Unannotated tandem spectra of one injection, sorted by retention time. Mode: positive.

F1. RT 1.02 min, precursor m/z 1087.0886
strong (>30%): 922.0104 923.0160
medium (5-30%): 78.0761 120.0807 164.1043 166.0881 175.1263 185.2273 257.0792 553.1993 620.0669 732.4017 892.8793 919.2121 920.7449 922.1556 923.0953 924.0057

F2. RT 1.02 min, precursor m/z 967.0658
strong (>30%): 922.0109
medium (5-30%): 351.1179 515.9764 591.4284 632.9185 674.1057 689.1978 717.8527 767.2087 822.6183 860.0248 922.2280 922.9405 923.0165 923.1363 944.0150 944.9924 945.0840

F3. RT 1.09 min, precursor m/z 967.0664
strong (>30%): 922.0082 923.0117
medium (5-30%): 96.0061 169.0558 210.0649 412.0291 461.2056 505.1071 593.9984 615.8422 683.6099 694.9924 701.4426 724.1407 759.0708 815.5073 919.3993 921.7877

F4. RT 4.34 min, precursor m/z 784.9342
strong (>30%): 480.2764 481.2788 498.2876 538.2809
medium (5-30%): 126.0215 355.2636 462.2640 463.2660 482.2761 483.2787 499.2911 515.2817 516.2977 517.3003 518.3070 520.2677 539.2810 540.2792

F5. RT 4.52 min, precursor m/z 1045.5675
strong (>30%): 478.2603 479.2674 496.2704 514.2819 532.2952 533.2941
medium (5-30%): 290.1375 371.2584 461.2694 462.2714 479.3283 480.2758 497.2744 498.2828 515.2863 520.2683 534.3246 536.2670

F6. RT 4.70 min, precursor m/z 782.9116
strong (>30%): 187.0705 462.2698 480.2747 481.2778 498.2873 546.3102
medium (5-30%): 302.0961 415.1772 463.2667 464.2781 483.2985 492.2754 493.2764 510.2855 516.2970 518.2930 538.2850 539.2853

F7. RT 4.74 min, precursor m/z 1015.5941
strong (>30%): 462.2666 463.2711 480.2779 498.2889 516.2993
medium (5-30%): 337.2519 464.2730 481.2815 482.2792 499.2891 500.2885 517.3018
weak (<5%): 338.2522 465.2745 501.2789 518.2991 519.2907 1015.5887

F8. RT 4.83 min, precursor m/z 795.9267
strong (>30%): 462.2669 463.2675 498.2867 538.2758
medium (5-30%): 159.0815 186.1618 464.2714 480.2765 480.3651 482.2638 516.2953 520.2794 533.3252 539.2838 540.2789 550.7763 554.2415 793.4340

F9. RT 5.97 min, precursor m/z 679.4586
strong (>30%): 679.4581
medium (5-30%): 86.1008 99.0487 127.0857 129.0653 141.1111 214.1525 245.0790 279.9535 285.1359 287.1265 295.1547 301.1649 316.1636 327.2733 348.0776 509.2789 562.7732

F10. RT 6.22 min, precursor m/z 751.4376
strong (>30%): 437.1921
medium (5-30%): 89.0623 151.0076 175.1174 196.1039 201.1128 312.2210 330.9590 337.2279 364.2872 436.9186 437.2635 438.2000 459.2565 479.6926 491.1187 492.1457 520.3337

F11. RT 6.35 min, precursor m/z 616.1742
strong (>30%): 616.1750
medium (5-30%): 104.1111 123.0598 146.9798 165.0171 197.0738 203.1816 216.1060 298.1403 344.1168 437.1928 443.3507 457.9708 484.1261 557.1599 558.1672 581.3149 614.2346

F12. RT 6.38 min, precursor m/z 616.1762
strong (>30%): 557.1642 616.1742
medium (5-30%): 103.0763 109.1045 120.0836 157.1387 261.1237 309.1553 344.1503 358.9273 408.3534 461.0691 510.8464 555.1677 557.2653 558.1646 559.1707 614.1829

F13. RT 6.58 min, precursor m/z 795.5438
strong (>30%): 795.5416
medium (5-30%): 117.0941 245.1276 252.8545 275.1287 362.2376 367.3327 385.2973 409.2937 464.1901 473.2053 483.2345 500.2773 544.3362 602.7850 718.9503 759.9636 793.7534

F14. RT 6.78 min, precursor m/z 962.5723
strong (>30%): 313.2726 454.2921
medium (5-30%): 314.2772 436.2842 437.2831 455.2969
weak (<5%): 142.0265 216.0659 282.2789 393.2390 438.2783 455.3617 456.2975 476.2797 504.3030

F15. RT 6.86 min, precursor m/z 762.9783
strong (>30%): 104.1083 518.3199
medium (5-30%): 86.0989 129.1128 185.0784 320.8216 340.3144 372.1715 399.1860 438.2865 459.2460 474.1574 478.3405 497.3482 515.3066 519.3251 562.3065 762.9868

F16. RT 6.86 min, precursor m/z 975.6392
strong (>30%): 496.3395 497.3405
medium (5-30%): 104.1073 184.0732 201.0873 265.2674 356.1935 358.2945 485.7763 488.2724 495.9807 496.4314 498.3467 518.3230 519.3238 528.2990 545.3256 801.4236

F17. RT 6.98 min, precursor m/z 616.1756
strong (>30%): 557.1675 616.1738
medium (5-30%): 86.0971 87.0422 133.0821 234.2049 414.2632 459.2325 475.2101 488.7692 504.3343 555.1732 555.4176 556.1699 558.1636 558.2321 559.1785 614.1827

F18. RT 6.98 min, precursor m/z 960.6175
strong (>30%): 522.3535 523.3585
medium (5-30%): 104.1080 339.2809 348.1926 481.3101 504.3493 521.1548 522.4249 524.3600 544.3289 545.3485
weak (<5%): 58.0543 104.1253 419.4542 480.4330 498.2591 507.3476

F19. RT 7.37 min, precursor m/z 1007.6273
strong (>30%): 341.3016 482.3213 483.3227
medium (5-30%): 184.0711 331.9614 334.1671 342.3103 421.2726 464.3119 465.3201 481.3526 482.4012 483.8811 484.3335 525.3790 526.3054 548.3472 570.8613

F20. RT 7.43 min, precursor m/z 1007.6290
strong (>30%): 482.3238
medium (5-30%): 341.3029 342.3096 464.3103 483.3267 524.3713 526.3115
weak (<5%): 184.0753 465.3162 484.3252 508.3013 525.3679

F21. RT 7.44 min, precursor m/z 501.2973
strong (>30%): 461.2622
medium (5-30%): 145.9981 341.3061 443.2521 462.2640
weak (<5%): 120.9701 142.1046 164.0126 192.0883 195.0038 202.0921 327.2902 342.3112 363.2812 364.7577 368.4305 381.1499 450.6999

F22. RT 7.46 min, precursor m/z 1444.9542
strong (>30%): 482.3236 963.6382
medium (5-30%): 316.1251 358.1369 424.7719 458.1583 464.3109 465.3001 483.3264 484.3272 484.4064 504.3080 524.3701 525.3756 525.4524 547.3467 964.6362 965.6504

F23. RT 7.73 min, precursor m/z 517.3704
strong (>30%): 517.3723
medium (5-30%): 113.0578 137.8739 140.0673 169.0253 179.0336 186.1351 203.1424 233.1206 248.1264 248.1639 255.1613 317.1018 385.0639 398.1511 398.2661 417.0970 515.3093

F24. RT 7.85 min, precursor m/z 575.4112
strong (>30%): 184.0733 575.4119
medium (5-30%): 80.9529 104.1074 105.1075 107.9676 133.1029 137.0930 180.9027 237.1041 238.2441 251.1759 283.1661 305.2081 312.8152 350.2732 556.4025 572.7302

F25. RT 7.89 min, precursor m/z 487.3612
strong (>30%): 487.3590
medium (5-30%): 93.0686 102.0929 109.1004 110.8577 137.0605 178.8473 180.1390 181.0660 183.0319 194.1356 215.0091 256.2616 285.1936 311.2318 353.1813 400.2201 402.1711

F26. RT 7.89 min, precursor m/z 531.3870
strong (>30%): 531.3822
medium (5-30%): 111.0399 113.1297 147.0837 166.0993 175.1239 194.9951 195.1062 209.1212 214.1791 242.2837 246.1949 261.9695 281.1394 283.1662 333.9970 374.1999 462.2868

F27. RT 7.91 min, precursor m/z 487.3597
strong (>30%): 487.3601
medium (5-30%): 80.9726 109.1024 138.9472 141.0358 175.0949 178.0161 184.0714 185.1193 237.1133 242.2898 243.2841 283.2598 349.0689 351.2338 367.1898 461.3041 484.2492

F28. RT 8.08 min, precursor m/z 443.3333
strong (>30%): 443.3317
medium (5-30%): 107.0852 153.8470 161.1344 175.0368 175.1473 183.1204 198.1833 217.1271 218.0860 219.9835 227.1643 235.0910 311.1015 314.2791 315.2772 344.2017 401.8356

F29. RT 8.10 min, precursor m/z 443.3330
strong (>30%): 443.3316
medium (5-30%): 86.1027 98.9855 108.0542 109.1023 141.0734 145.0678 162.0532 173.1275 189.1272 209.1180 226.8350 229.1611 243.1567 268.1667 307.2602 319.2748 383.3655

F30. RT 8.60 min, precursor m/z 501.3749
strong (>30%): 501.3744
medium (5-30%): 86.0954 97.1000 117.0792 121.0987 169.0895 181.1033 194.1300 199.0632 214.1499 235.1272 245.8737 293.2595
weak (<5%): 136.0847 179.0361 197.0739 241.0815 321.2068

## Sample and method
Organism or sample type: Mus musculus
Mass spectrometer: maXis
Genotype: germ free
Health: healthy
Extract: ethanol-water (9:1)
Method: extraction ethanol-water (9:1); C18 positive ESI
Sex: female
Study: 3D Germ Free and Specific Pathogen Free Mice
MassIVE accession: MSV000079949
